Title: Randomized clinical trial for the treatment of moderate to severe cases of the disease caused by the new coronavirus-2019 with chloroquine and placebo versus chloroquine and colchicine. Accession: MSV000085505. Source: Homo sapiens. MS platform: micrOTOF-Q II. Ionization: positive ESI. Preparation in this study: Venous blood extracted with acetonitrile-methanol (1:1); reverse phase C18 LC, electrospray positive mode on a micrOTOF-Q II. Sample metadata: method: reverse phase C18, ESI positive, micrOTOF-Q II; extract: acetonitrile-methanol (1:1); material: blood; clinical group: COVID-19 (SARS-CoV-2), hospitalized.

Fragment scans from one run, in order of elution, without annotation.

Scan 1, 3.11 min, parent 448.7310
95.0556 | 170; 101.0676 | 120; 109.0404 | 108; 109.9894 | 95; 110.0683 | 382; 137.0284 | 203; 172.9878 | 137; 246.8304 | 125; 260.1228 | 125; 274.0840 | 145; 278.1173 | 120; 285.1763 | 120; 290.0223 | 170; 292.0123 | 133; 293.1638 | 340; 296.1342 | 1000; 298.1405 | 87; 303.6721 | 195; 311.3202 | 137; 311.6797 | 212; 315.1697 | 137; 334.1750 | 87; 342.9998 | 170; 343.1497 | 216; 360.1762 | 137; 365.1923 | 108; 382.2491 | 299; 395.1640 | 87; 409.2283 | 481; 411.2158 | 125; 437.1649 | 162

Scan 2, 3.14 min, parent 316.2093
95.0784 | 16; 99.0819 | 14; 102.0879 | 660; 103.0305 | 25; 103.0924 | 43; 115.0372 | 26; 123.1190 | 45; 297.1532 | 20; 298.1544 | 14; 316.2091 | 1000

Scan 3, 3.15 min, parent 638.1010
132.0626 | 130; 160.0551 | 35; 293.0974 | 1000; 294.1041 | 205; 347.0185 | 35; 349.0192 | 53

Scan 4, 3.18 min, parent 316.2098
93.0680 | 20; 101.9897 | 17; 102.0876 | 797; 103.0365 | 20; 103.0921 | 23; 104.0974 | 21; 105.0744 | 21; 110.1001 | 25; 115.0347 | 35; 123.1187 | 52; 202.7859 | 17; 257.0845 | 21; 271.0901 | 19; 299.0357 | 20; 316.2117 | 1000

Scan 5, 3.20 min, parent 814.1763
102.0535 | 734; 134.0607 | 247; 291.7652 | 51; 292.7826 | 38; 293.1026 | 411; 325.1501 | 158; 342.9305 | 158; 349.0075 | 215; 497.9977 | 158; 512.3158 | 184; 520.2244 | 82; 521.8393 | 101; 522.0845 | 500; 523.0923 | 1000; 523.9935 | 101; 524.1113 | 127; 577.7678 | 38; 580.1906 | 266; 581.1589 | 285; 582.1064 | 146; 582.7996 | 228; 617.3836 | 184; 638.0746 | 234; 639.0946 | 184; 687.0489 | 108; 699.1787 | 165; 736.9483 | 190

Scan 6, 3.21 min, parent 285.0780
115.0703 | 18; 118.0618 | 31; 124.9954 | 19; 142.1259 | 10; 157.1193 | 34; 186.7890 | 52; 255.0482 | 8; 257.0849 | 72; 257.1995 | 6; 258.0626 | 77; 275.1400 | 6; 282.7280 | 32; 285.0759 | 1000

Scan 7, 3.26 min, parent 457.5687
97.0611 | 321; 99.0732 | 204; 102.0514 | 328; 112.0825 | 1000; 116.0663 | 299; 119.0858 | 372; 120.0723 | 263; 126.0654 | 277; 158.0969 | 547; 258.1623 | 299; 259.1562 | 277; 276.1709 | 314; 284.1978 | 401; 286.1505 | 226; 295.2085 | 168; 298.1570 | 277; 308.1453 | 226; 320.0536 | 336; 320.1554 | 387; 326.1407 | 394; 346.0105 | 255; 363.1644 | 343; 374.1783 | 190; 389.2551 | 963; 412.1684 | 314; 413.7179 | 314; 422.1737 | 234; 434.3832 | 175; 439.2062 | 299

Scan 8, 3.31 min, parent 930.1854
102.0455 | 179; 166.0459 | 41; 293.0954 | 1000; 294.0937 | 618; 294.6994 | 61; 295.1116 | 77; 299.0459 | 45; 329.1896 | 24; 332.8776 | 37; 334.6924 | 53; 347.1357 | 163; 349.0271 | 203; 349.6823 | 65; 527.8720 | 28; 576.8883 | 53; 590.0784 | 89; 638.0809 | 256; 639.1025 | 427; 639.7450 | 73; 640.1131 | 203; 641.1002 | 419; 642.1364 | 61; 644.2902 | 49; 645.5452 | 41; 647.0800 | 85; 679.3412 | 33; 680.6672 | 33; 694.9927 | 138; 695.3150 | 98; 713.2537 | 20; 756.1483 | 138; 814.1912 | 69; 868.0930 | 85; 872.1452 | 134; 925.0693 | 61

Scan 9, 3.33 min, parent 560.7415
101.0679 | 319; 102.0552 | 234; 112.1044 | 123; 120.0771 | 1000; 126.0526 | 126; 127.0470 | 359; 129.1049 | 515; 283.1095 | 178; 293.1494 | 143; 297.1094 | 317; 298.1229 | 385; 303.1569 | 121; 315.1098 | 191; 316.1995 | 259; 317.2372 | 131; 325.1092 | 465; 327.1646 | 214; 343.1182 | 347; 345.1838 | 203; 376.0582 | 133; 397.2011 | 224; 399.2121 | 138; 415.1779 | 186; 418.1715 | 181; 449.1610 | 126; 450.1748 | 123; 462.1733 | 133; 465.7140 | 151; 472.1874 | 198; 480.2173 | 146; 481.2032 | 128; 484.2432 | 754; 485.2535 | 284; 492.2530 | 329; 508.2123 | 256; 543.2820 | 284

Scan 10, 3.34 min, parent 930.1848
117.8386 | 65; 293.0967 | 1000; 293.3348 | 52; 294.0940 | 569; 295.0941 | 178; 295.2103 | 70; 305.0167 | 143; 315.0793 | 156; 349.0229 | 139; 351.7714 | 74; 405.9489 | 187; 427.2966 | 191; 469.2053 | 178; 469.9368 | 91; 583.4849 | 39; 585.8488 | 48; 586.3297 | 165; 628.0752 | 156; 628.5912 | 39; 638.1240 | 126; 639.1482 | 235; 639.2591 | 148; 640.0952 | 430; 641.1036 | 339; 652.6682 | 57; 690.9722 | 148; 698.0148 | 104; 756.1406 | 213; 759.3520 | 70; 817.1859 | 91; 913.6295 | 22; 921.1072 | 91

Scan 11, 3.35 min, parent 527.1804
102.0469 | 1000; 111.0890 | 205; 114.0641 | 175; 132.0523 | 215; 134.0440 | 175; 144.0776 | 210; 293.0948 | 665; 294.0105 | 50; 295.6902 | 120; 302.0226 | 175; 305.0247 | 170; 316.0782 | 70; 347.3873 | 40; 348.1669 | 100; 349.1714 | 200; 351.0073 | 35; 351.9921 | 260; 355.0100 | 140; 355.3340 | 65; 358.3297 | 110; 359.0454 | 175; 373.1100 | 115; 411.2331 | 150; 415.9568 | 85; 429.8439 | 95; 502.0316 | 170; 525.2155 | 25

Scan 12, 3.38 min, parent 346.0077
84.0679 | 44; 84.9549 | 37; 97.0707 | 257; 98.0342 | 33; 98.9716 | 24; 99.0873 | 39; 100.0908 | 29; 100.9811 | 31; 110.0665 | 43; 111.0958 | 100; 112.0985 | 427; 113.0987 | 97; 114.1035 | 38; 115.1282 | 59; 116.0653 | 23; 116.9832 | 154; 117.9475 | 31; 127.9850 | 44; 130.9778 | 25; 133.9778 | 45; 144.9987 | 37; 148.9984 | 35; 149.9476 | 25; 171.0222 | 39; 177.9715 | 30; 258.0314 | 321; 276.0543 | 29; 280.0016 | 21; 299.0410 | 42; 301.0855 | 25; 301.8702 | 23; 302.0188 | 1000; 303.0401 | 25; 304.0094 | 42; 306.1091 | 26; 344.0218 | 81
